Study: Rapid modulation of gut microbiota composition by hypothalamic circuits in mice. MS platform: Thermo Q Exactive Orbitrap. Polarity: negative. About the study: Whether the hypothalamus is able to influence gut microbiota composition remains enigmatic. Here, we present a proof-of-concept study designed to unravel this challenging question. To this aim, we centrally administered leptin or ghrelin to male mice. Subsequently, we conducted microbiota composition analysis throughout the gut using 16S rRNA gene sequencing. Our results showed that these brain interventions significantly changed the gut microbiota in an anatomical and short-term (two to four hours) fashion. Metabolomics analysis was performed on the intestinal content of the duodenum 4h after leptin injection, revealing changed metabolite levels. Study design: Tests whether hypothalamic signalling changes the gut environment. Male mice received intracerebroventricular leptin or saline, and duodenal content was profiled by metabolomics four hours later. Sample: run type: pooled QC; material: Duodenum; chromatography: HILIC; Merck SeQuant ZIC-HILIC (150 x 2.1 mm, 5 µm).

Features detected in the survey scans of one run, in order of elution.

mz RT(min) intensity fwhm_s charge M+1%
467.3015 10.71 5.8e4 60 - -
118.9320 10.76 6.8e5 19 - -
128.9541 10.76 3.8e5 16 - -
550.7631 10.76 3.5e5 16 - -
120.9291 10.76 2.3e5 16 - -
128.9525 10.76 1.6e5 16 - -
172.9866 10.76 1.5e5 22 - -
145.9510 10.76 1.4e5 22 - -
132.9630 10.76 9.5e4 13 - -
286.8533 10.76 8.6e4 13 - -
370.8147 10.76 5.1e4 13 - -
466.8027 10.81 5.1e5 16 - -
91.0274 10.81 4.0e5 16 - -
632.7292 10.81 3.6e5 13 - -
634.7278 10.81 2.1e5 10 - -
716.6908 10.81 1.5e5 13 - -
718.6891 10.81 1.3e5 10 - -
280.9081 10.81 1.2e5 26 - -
384.8398 10.81 1.1e5 16 - -
300.8783 10.81 1.0e5 13 - -
84.9697 10.81 8.3e4 13 - -
224.0782 10.81 7.6e4 22 - -
142.9764 10.81 6.4e4 13 - -
208.0550 10.81 4.8e4 67 - -
213.0889 10.86 3.8e4 42 - -
229.1560 10.92 8.2e4 61 - -
156.0676 10.92 5.4e4 102 - -
295.2280 10.92 5.4e4 89 - -
453.2860 10.97 6.4e4 80 - -
780.2045 10.97 4.0e4 29 - -
207.0516 11.03 6.7e5 153 - -
191.9956 11.03 4.2e5 13 - -
163.0260 11.03 4.2e5 35 - -
196.0735 11.03 1.7e5 13 - -
154.0587 11.03 1.4e5 57 - -
124.0415 11.03 1.1e5 22 - -
453.3049 11.03 7.1e4 148 - -
120.0138 11.03 6.4e4 35 - -
400.2791 11.03 5.5e4 35 - -
130.0522 11.08 6.8e5 16 - -
